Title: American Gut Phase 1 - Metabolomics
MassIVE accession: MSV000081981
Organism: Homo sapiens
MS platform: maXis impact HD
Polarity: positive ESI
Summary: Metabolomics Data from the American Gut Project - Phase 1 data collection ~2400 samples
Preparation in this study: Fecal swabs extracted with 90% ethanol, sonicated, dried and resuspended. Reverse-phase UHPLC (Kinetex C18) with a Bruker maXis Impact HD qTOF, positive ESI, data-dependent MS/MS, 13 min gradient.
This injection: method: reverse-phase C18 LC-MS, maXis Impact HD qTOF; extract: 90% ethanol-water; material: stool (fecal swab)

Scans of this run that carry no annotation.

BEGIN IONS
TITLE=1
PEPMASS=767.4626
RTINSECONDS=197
87.049 7
89.061 65
111.018 6
133.089 42
147.080 8
155.066 13
177.113 37
178.116 6
185.087 6
191.091 7
198.088 7
219.124 7
221.083 6
221.140 9
223.137 8
245.130 6
339.188 7
399.254 6
430.081 9
503.307 10
529.334 10
538.642 7
578.112 7
589.576 6
617.366 7
622.199 8
765.197 9
767.468 100
END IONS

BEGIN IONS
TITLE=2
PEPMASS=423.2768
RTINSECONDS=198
80.055 10
87.046 9
89.060 100
133.087 100
134.088 7
144.079 34
155.099 8
166.092 23
175.095 8
177.112 36
188.104 35
189.044 12
191.093 9
199.125 14
210.116 21
221.142 25
243.154 15
251.089 7
265.168 7
276.161 10
384.247 7
406.247 45
406.746 9
414.760 10
415.257 7
417.241 31
417.744 7
421.230 22
END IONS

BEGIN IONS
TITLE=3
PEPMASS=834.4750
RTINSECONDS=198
127.072 1
133.086 3
145.051 1
155.070 2
173.088 2
191.090 2
249.133 1
281.181 2
339.200 2
455.216 1
556.270 1
740.441 1
830.516 4
831.373 2
831.536 5
832.001 1
832.384 2
834.476 100
END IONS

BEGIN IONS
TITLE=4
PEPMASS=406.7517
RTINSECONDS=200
80.056 22
87.045 4
89.060 88
90.063 5
102.069 20
111.073 11
117.092 6
124.083 8
133.087 100
134.090 4
146.094 12
155.100 22
164.107 5
177.113 46
195.125 5
199.127 8
221.137 11
239.152 5
283.176 4
309.192 4
405.238 6
END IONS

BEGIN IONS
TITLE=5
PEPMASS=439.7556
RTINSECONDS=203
87.041 9
89.060 97
102.070 8
124.081 7
131.071 8
133.087 100
134.089 8
135.096 7
144.079 52
147.069 8
155.100 16
166.092 36
177.112 34
178.115 17
188.104 34
189.106 8
199.125 7
210.118 26
221.141 23
222.141 7
232.131 16
239.152 8
243.121 6
243.149 14
265.164 8
366.720 6
419.213 8
437.242 5
END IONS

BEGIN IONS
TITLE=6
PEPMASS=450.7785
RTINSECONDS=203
80.056 8
87.043 4
89.061 67
90.065 5
102.069 19
103.041 4
124.084 14
131.069 4
133.087 100
134.089 6
146.094 6
155.100 20
177.113 62
178.115 9
199.127 12
221.135 10
243.150 5
265.166 9
448.240 6
END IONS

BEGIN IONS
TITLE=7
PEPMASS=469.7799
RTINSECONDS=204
89.060 100
107.069 5
124.080 6
133.087 100
134.089 11
144.078 26
155.102 11
166.091 37
177.113 47
188.104 22
199.125 11
210.115 26
221.137 14
232.129 29
240.120 5
243.146 7
254.143 25
265.165 16
276.158 12
298.168 6
305.162 6
450.276 14
450.781 12
458.792 24
461.267 66
461.768 21
462.271 6
462.772 6
END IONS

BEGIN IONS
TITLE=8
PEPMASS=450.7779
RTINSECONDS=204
80.055 13
87.046 7
89.060 90
90.063 5
102.069 20
117.090 4
124.082 14
131.071 7
133.087 100
146.093 9
155.100 27
168.110 6
177.113 50
178.117 5
199.128 17
221.141 15
243.153 7
265.167 6
END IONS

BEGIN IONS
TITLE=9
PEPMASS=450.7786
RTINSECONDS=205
80.055 16
87.045 13
89.060 58
90.064 10
102.068 12
124.083 12
131.071 5
133.087 100
134.090 4
146.094 6
155.100 29
168.110 5
175.097 10
177.113 71
178.114 5
199.126 14
221.140 17
243.153 7
265.167 7
END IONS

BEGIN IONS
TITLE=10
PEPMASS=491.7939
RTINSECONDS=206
89.060 100
90.066 17
133.085 47
144.078 13
155.100 7
166.094 18
175.100 11
177.115 48
188.105 15
199.128 9
210.117 24
221.141 20
232.131 29
254.143 16
265.166 12
276.157 7
305.158 7
342.194 7
439.758 8
472.301 15
480.809 21
481.304 18
481.807 9
483.282 34
483.783 31
484.278 12
484.788 10
491.793 25
END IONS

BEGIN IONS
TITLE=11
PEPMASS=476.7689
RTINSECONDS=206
87.046 10
89.061 79
103.041 26
131.070 14
133.088 100
134.090 12
144.080 21
155.101 12
166.095 10
175.107 10
177.113 31
188.107 13
195.096 29
217.108 30
221.139 30
225.086 9
232.130 10
235.117 9
254.140 13
265.166 14
424.224 12
459.258 10
465.782 22
468.253 22
472.290 10
474.269 9
475.250 13
476.762 23
END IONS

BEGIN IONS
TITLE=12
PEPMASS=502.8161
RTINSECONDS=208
80.055 4
89.060 100
90.065 5
102.067 5
131.072 6
133.087 71
134.089 6
144.078 23
155.102 11
166.091 20
175.096 5
177.112 40
188.104 11
199.126 14
210.117 14
221.138 20
232.132 9
243.153 21
265.165 8
309.193 7
353.214 6
397.246 5
494.303 10
501.262 78
END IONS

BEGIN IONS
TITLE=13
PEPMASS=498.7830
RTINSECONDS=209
87.043 8
89.061 100
103.040 29
124.083 12
131.071 16
133.087 87
134.090 14
144.080 10
146.092 15
173.087 12
177.113 11
190.002 9
195.094 11
199.128 10
208.792 9
217.104 9
221.094 8
221.140 8
254.145 12
265.165 9
282.158 9
297.169 12
371.707 11
487.793 15
490.271 30
490.768 15
497.204 15
497.235 13
END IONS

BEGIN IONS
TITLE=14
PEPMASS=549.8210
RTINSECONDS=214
87.046 12
89.061 98
102.069 6
117.090 5
124.083 4
133.087 100
134.090 14
144.076 10
155.100 6
166.091 17
177.113 50
178.116 8
188.106 28
199.128 14
210.119 17
221.140 22
232.131 20
243.153 11
254.144 6
265.167 12
276.162 5
309.195 5
523.269 5
538.329 8
546.842 7
547.337 6
END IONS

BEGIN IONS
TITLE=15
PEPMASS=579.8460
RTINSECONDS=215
87.044 12
89.061 79
90.063 8
133.087 85
166.087 8
177.113 39
188.103 16
193.049 11
210.118 25
221.139 17
232.132 22
254.144 29
265.164 8
298.178 7
339.715 10
549.320 9
560.348 11
560.841 11
561.355 7
568.858 19
569.354 42
569.860 18
571.333 62
571.834 50
572.334 8
577.375 30
577.877 12
579.851 100
END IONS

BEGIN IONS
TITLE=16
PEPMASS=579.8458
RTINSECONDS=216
87.046 11
89.060 100
102.068 16
131.070 9
133.087 75
144.078 17
166.093 18
177.113 65
178.119 8
188.104 26
193.052 10
210.118 18
232.130 18
243.152 8
254.147 19
276.154 8
295.694 9
298.675 7
397.244 8
560.336 12
568.856 28
569.361 28
571.331 86
571.838 43
572.335 9
577.371 18
577.878 14
579.845 89
END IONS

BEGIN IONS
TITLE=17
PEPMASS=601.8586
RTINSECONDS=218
87.045 21
89.061 66
133.087 83
134.089 7
144.078 26
166.091 10
175.100 7
177.113 58
188.106 23
210.117 12
221.141 9
232.130 16
254.144 14
276.156 16
353.216 7
397.242 8
568.863 8
582.359 8
590.865 33
591.370 24
591.869 7
593.348 71
593.849 35
594.365 9
599.377 18
599.886 24
600.303 7
601.859 100
END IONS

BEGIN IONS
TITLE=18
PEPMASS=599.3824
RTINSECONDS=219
87.046 12
89.061 100
102.068 11
103.041 8
117.092 12
124.083 10
131.071 8
133.086 74
144.077 21
166.095 16
168.105 9
177.112 27
178.120 17
188.105 19
191.093 8
221.140 32
232.129 10
254.145 12
276.160 8
296.182 8
483.788 9
590.869 19
591.367 26
591.867 9
593.345 49
593.848 23
597.282 9
599.378 28
END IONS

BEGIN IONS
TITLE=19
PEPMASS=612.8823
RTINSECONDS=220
87.045 12
89.060 100
90.063 6
124.083 11
133.087 89
144.078 25
155.100 5
166.091 13
175.104 7
177.113 48
178.121 7
188.104 10
199.129 8
210.115 11
221.144 29
232.132 8
243.155 21
254.148 9
265.169 14
309.195 5
354.215 5
397.251 7
549.815 5
593.341 6
604.366 6
609.345 7
611.329 23
612.879 21
END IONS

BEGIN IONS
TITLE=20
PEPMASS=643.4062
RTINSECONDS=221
89.061 100
117.093 7
133.088 91
134.091 15
144.078 25
166.092 8
177.112 50
178.119 7
188.106 11
203.067 6
210.077 8
210.117 6
221.138 26
232.132 9
254.147 12
298.173 7
317.707 13
361.735 10
526.291 7
611.312 6
634.896 45
635.394 28
635.879 8
637.367 21
637.869 20
638.379 14
641.353 8
643.410 69
END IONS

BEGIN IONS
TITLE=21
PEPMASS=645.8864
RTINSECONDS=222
87.046 11
89.061 93
102.069 13
117.093 7
124.080 15
133.086 94
134.092 9
155.101 7
166.085 8
177.113 47
188.099 17
210.119 23
221.139 25
232.121 10
243.155 15
254.143 12
265.168 31
276.156 15
295.695 8
626.883 8
634.894 28
635.395 16
637.376 44
637.867 17
643.407 39
643.912 24
644.010 11
645.887 100
END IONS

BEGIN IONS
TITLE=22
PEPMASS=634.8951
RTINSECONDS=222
87.045 21
89.060 92
102.068 16
117.090 8
124.079 7
131.072 18
133.087 100
134.089 20
144.078 16
146.097 14
155.103 23
166.094 13
177.113 55
178.116 12
188.110 7
221.139 35
230.155 7
243.154 6
252.170 6
265.163 18
295.695 6
309.192 10
331.173 7
397.249 8
613.377 10
631.362 9
633.341 32
634.901 31
END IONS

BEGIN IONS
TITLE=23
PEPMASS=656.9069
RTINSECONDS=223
87.042 11
89.061 68
131.070 9
133.087 100
134.090 16
144.076 9
166.095 17
173.086 6
177.113 39
199.129 15
210.118 11
221.136 21
232.128 10
243.156 13
245.138 6
252.171 7
254.140 7
265.166 7
276.156 9
283.184 6
295.687 7
317.705 6
415.264 9
441.268 8
653.367 11
653.865 6
655.355 64
656.912 24
END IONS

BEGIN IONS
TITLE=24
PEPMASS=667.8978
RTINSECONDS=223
89.061 66
90.065 10
124.082 7
133.086 46
144.077 9
146.095 6
161.117 6
166.090 10
177.114 36
178.117 6
188.109 6
210.116 11
221.139 19
232.131 7
243.145 6
254.132 5
265.169 11
634.894 8
656.911 34
657.407 31
657.914 7
659.387 28
659.888 17
660.398 12
665.417 58
665.923 34
666.345 10
667.902 100
END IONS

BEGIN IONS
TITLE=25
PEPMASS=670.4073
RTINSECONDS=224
80.057 7
87.046 18
89.061 69
102.069 10
117.093 8
131.072 10
133.087 100
144.078 9
155.100 16
166.091 7
175.099 14
177.113 60
188.105 13
190.120 9
199.128 17
221.140 33
243.153 15
265.167 22
309.189 10
353.215 6
441.263 6
659.388 11
659.886 9
660.391 7
667.377 7
667.894 59
668.399 40
668.907 17
END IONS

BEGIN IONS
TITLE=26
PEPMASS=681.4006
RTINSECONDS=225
87.046 27
89.060 100
90.063 6
102.068 6
117.093 7
133.087 86
134.092 14
146.095 16
157.089 6
166.091 16
177.113 77
178.122 7
179.122 7
188.106 7
221.139 13
232.132 16
243.154 8
254.147 11
265.163 10
295.690 9
320.187 9
342.193 11
388.248 6
677.866 15
678.384 11
678.930 22
679.425 22
681.400 20
END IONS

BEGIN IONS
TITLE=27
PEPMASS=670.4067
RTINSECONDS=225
80.054 9
87.046 13
89.060 100
102.068 10
133.088 83
144.085 7
155.093 9
166.091 8
177.114 54
188.103 10
210.120 8
221.140 21
243.154 25
262.181 6
265.163 24
327.188 8
328.700 6
353.214 7
397.234 7
529.320 7
635.385 7
648.387 7
659.390 14
659.882 12
667.349 14
667.899 27
668.397 30
668.896 11
END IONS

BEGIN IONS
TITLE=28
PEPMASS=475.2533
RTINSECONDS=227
80.055 15
87.044 6
88.048 2
89.061 41
102.067 9
111.071 5
117.091 3
124.082 16
131.072 6
133.088 33
134.088 3
144.077 3
146.094 3
155.101 25
166.088 8
168.106 5
175.094 5
177.113 25
188.103 9
199.128 3
221.141 15
243.158 3
265.163 3
277.808 2
283.176 2
349.182 4
353.197 3
475.252 100
END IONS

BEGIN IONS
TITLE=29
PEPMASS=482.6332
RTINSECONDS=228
80.055 20
87.046 16
89.060 94
102.067 13
107.070 5
124.083 19
133.087 100
134.089 13
144.076 24
146.094 11
155.103 15
166.092 16
168.111 9
177.113 39
188.107 19
199.126 34
210.119 18
215.128 24
217.108 5
219.121 6
221.141 20
232.140 6
233.078 6
265.165 7
349.188 9
437.243 5
449.224 5
479.249 6
END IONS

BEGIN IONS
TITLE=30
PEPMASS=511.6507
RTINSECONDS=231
80.055 20
87.045 15
89.061 98
102.067 18
124.081 20
131.071 9
133.087 100
144.076 19
146.094 13
155.102 23
166.091 28
168.110 7
177.114 58
178.114 8
188.105 12
190.127 9
197.116 6
199.127 17
210.119 22
215.129 72
221.140 34
232.133 9
259.154 16
269.121 7
283.180 6
309.191 7
479.284 14
497.302 10
END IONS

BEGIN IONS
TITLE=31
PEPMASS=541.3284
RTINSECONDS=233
80.055 6
87.046 15
89.060 72
102.068 29
124.079 17
133.087 64
144.078 16
146.097 14
155.100 15
164.105 7
166.090 19
177.112 40
188.106 23
199.127 27
210.116 14
215.129 100
221.139 19
232.132 7
243.153 8
254.144 9
265.167 7
303.180 10
347.211 9
435.257 9
523.313 28
524.313 16
533.669 7
535.323 6
END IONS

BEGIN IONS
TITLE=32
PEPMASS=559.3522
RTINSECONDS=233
89.061 16
133.088 18
166.090 5
177.114 7
215.128 100
216.132 9
259.160 11
303.184 12
347.204 5
523.316 18
524.313 6
541.323 14
542.320 5
557.312 16
557.645 16
559.353 15
END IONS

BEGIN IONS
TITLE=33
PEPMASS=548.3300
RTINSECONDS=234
80.055 19
87.046 23
89.060 100
102.069 21
111.073 7
117.091 6
124.084 22
131.071 6
133.087 93
144.077 6
146.095 34
155.100 32
164.106 6
166.091 12
168.107 12
177.114 59
178.117 7
188.104 26
199.126 14
210.118 9
221.141 30
232.131 8
235.794 6
243.153 12
254.145 12
265.168 15
276.157 10
353.220 6
END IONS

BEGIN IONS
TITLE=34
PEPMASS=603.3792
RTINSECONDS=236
89.061 15
125.097 6
133.085 12
171.103 4
177.114 6
197.111 4
210.120 4
215.129 100
216.133 17
241.145 8
259.155 12
303.182 12
347.209 7
391.233 5
419.227 5
567.345 20
585.346 17
603.382 27
END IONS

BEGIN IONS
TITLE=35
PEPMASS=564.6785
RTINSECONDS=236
80.054 10
87.045 7
89.061 63
102.066 8
113.060 8
117.093 17
124.081 23
131.072 10
133.087 100
134.089 6
142.093 13
144.076 7
146.098 18
153.088 6
155.101 33
168.108 5
175.097 16
177.115 53
178.118 10
199.127 37
221.141 18
232.133 6
235.802 6
240.150 13
263.147 6
284.182 6
287.179 9
556.014 6
END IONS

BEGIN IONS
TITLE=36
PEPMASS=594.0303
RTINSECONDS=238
87.044 12
89.061 57
90.065 11
102.068 15
124.083 16
131.075 6
133.087 100
155.100 23
166.091 18
168.107 10
175.096 7
177.114 81
188.104 15
189.860 5
199.127 23
221.137 22
243.151 14
254.147 10
265.165 12
272.833 6
279.841 6
287.179 13
307.169 5
328.191 5
353.262 5
451.231 5
591.244 6
591.336 10
END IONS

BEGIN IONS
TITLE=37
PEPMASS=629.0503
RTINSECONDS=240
80.055 34
88.048 11
89.060 100
102.067 23
115.073 11
131.072 15
133.088 91
134.090 33
145.104 16
155.099 17
168.103 14
177.114 51
199.088 14
199.130 11
215.128 57
221.130 18
232.131 28
254.145 15
259.158 11
276.157 20
300.194 21
309.196 13
496.592 13
529.328 14
569.318 13
611.349 15
612.368 13
617.723 11
END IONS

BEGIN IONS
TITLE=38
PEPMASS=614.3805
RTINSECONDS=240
80.053 15
87.047 14
89.061 44
103.042 20
124.077 17
131.069 27
133.088 100
137.061 15
155.069 14
155.101 12
162.115 16
177.113 81
180.100 12
199.124 47
201.159 13
215.128 21
216.996 12
219.858 14
221.139 52
232.144 17
285.832 17
300.194 12
481.269 19
507.453 12
553.171 13
555.169 15
612.353 15
614.372 40
END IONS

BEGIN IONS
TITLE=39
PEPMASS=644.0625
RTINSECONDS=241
89.060 56
102.072 10
115.058 10
133.087 100
134.090 22
153.083 11
157.089 11
166.091 16
175.099 9
177.115 63
199.126 42
215.130 61
221.141 27
232.132 10
243.161 29
254.165 10
258.020 11
259.156 14
276.161 18
279.827 11
283.174 11
287.173 12
336.865 11
431.266 11
443.244 11
636.391 10
638.360 19
642.394 18
END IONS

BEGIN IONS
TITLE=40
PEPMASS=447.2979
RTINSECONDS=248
80.055 4
102.069 3
125.096 7
133.086 4
149.053 3
156.098 4
166.090 6
177.113 3
186.142 3
193.065 3
215.130 7
222.162 3
233.073 3
246.155 3
260.156 3
307.177 3
361.204 4
365.224 3
385.102 3
407.202 3
408.215 5
427.240 6
427.745 4
428.318 11
430.326 6
445.226 3
445.273 3
447.295 100
END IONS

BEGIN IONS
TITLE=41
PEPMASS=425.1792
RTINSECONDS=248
83.050 6
84.092 6
89.061 23
117.092 17
121.078 12
128.074 5
131.071 5
163.113 5
166.085 5
175.134 26
187.122 8
199.130 8
203.130 5
221.142 8
233.178 11
237.118 7
283.158 10
285.175 6
287.180 7
303.176 8
305.131 14
365.162 27
367.141 6
374.056 6
379.713 6
405.228 7
423.210 7
425.181 100
END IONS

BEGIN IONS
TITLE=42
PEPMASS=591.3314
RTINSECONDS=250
80.054 5
87.043 13
89.061 50
115.075 7
133.086 26
146.098 15
155.103 8
161.072 6
166.098 6
175.098 5
177.114 28
188.111 6
199.126 15
263.151 6
287.693 5
293.159 5
299.141 5
300.141 6
302.183 8
305.872 7
324.704 6
337.169 6
466.228 15
468.124 6
533.303 7
588.325 12
589.335 6
591.333 100
END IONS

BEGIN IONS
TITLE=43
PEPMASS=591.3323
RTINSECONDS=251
89.062 25
103.037 6
111.075 5
115.073 6
133.087 25
146.096 18
165.101 5
168.113 5
177.114 15
185.786 5
199.130 9
225.154 6
239.150 6
375.187 5
378.891 6
419.834 6
466.243 9
467.247 9
503.313 6
524.161 6
536.205 5
542.836 5
562.540 5
566.325 6
569.312 7
589.273 5
589.316 5
591.336 100
END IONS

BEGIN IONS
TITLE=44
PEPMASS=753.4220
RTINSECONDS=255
133.088 7
161.131 5
217.110 4
229.148 6
230.155 4
249.153 4
283.072 4
299.140 5
300.084 4
305.174 5
315.054 5
318.164 4
321.148 4
353.183 5
385.702 5
423.260 4
426.738 4
461.175 5
534.546 5
552.303 5
592.364 4
608.379 4
637.371 5
671.285 13
709.850 5
749.529 6
750.472 8
753.424 100
END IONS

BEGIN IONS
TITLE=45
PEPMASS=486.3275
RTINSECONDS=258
89.060 11
143.108 100
144.110 9
177.113 6
187.143 4
469.304 27
470.309 8
486.326 23
END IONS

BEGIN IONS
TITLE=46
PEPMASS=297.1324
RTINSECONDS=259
95.084 13
105.069 7
107.051 5
115.927 10
117.075 12
120.082 7
128.038 5
134.106 5
154.022 4
163.004 5
176.108 6
180.070 7
185.061 5
187.054 7
210.067 7
223.160 5
231.153 7
235.127 5
235.241 4
236.134 7
237.121 9
240.115 5
295.152 12
295.224 5
297.133 100
END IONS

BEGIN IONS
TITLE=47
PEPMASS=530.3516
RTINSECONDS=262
89.061 6
115.077 6
117.092 11
131.067 5
133.085 16
134.091 6
134.108 5
143.107 100
144.109 12
177.112 12
184.108 5
199.133 12
221.133 5
227.139 5
228.009 5
250.121 5
275.187 7
309.137 8
331.173 5
333.207 6
361.114 5
387.244 5
389.729 5
440.092 5
513.338 18
514.326 20
527.304 7
530.357 54
END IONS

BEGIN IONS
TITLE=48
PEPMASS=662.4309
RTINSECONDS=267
89.061 13
101.058 6
131.072 6
133.087 22
142.910 6
143.107 100
144.112 10
226.103 6
229.109 8
232.083 7
239.144 7
265.135 6
287.176 7
303.163 9
321.234 7
414.313 8
453.141 7
489.068 6
502.591 6
540.350 7
645.410 15
646.409 10
647.397 6
655.357 6
659.400 6
660.348 6
660.879 11
662.439 96
END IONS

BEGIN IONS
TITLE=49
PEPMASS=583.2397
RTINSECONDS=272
86.056 6
113.061 10
115.078 7
131.089 6
133.086 9
143.088 10
155.102 6
160.089 5
169.097 5
175.096 6
177.116 5
178.119 6
199.127 10
203.148 6
221.141 10
235.795 6
285.844 7
401.250 7
403.170 12
411.184 6
445.704 9
463.224 8
494.780 6
523.207 9
524.308 5
525.224 11
567.301 6
583.241 100
END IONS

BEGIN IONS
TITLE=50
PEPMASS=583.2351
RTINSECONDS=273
88.906 11
89.062 29
97.064 11
124.084 12
135.085 11
138.036 15
143.085 16
173.118 12
177.117 12
188.107 12
201.138 13
212.148 13
218.160 11
232.133 13
263.163 13
268.226 14
276.112 14
345.165 15
346.206 13
368.212 12
403.177 24
427.099 13
472.279 16
523.211 28
543.290 12
546.790 12
580.332 14
583.242 100
END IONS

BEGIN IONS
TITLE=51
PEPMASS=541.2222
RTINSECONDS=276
87.045 16
117.058 15
129.048 11
135.116 12
141.074 12
146.093 11
149.101 12
159.117 18
177.113 20
202.860 11
207.175 16
214.046 10
241.059 13
243.156 14
356.874 12
362.179 14
419.209 19
421.166 11
481.209 10
488.339 10
495.774 16
503.290 10
509.785 17
512.230 10
522.279 14
539.199 16
539.294 12
541.223 100
END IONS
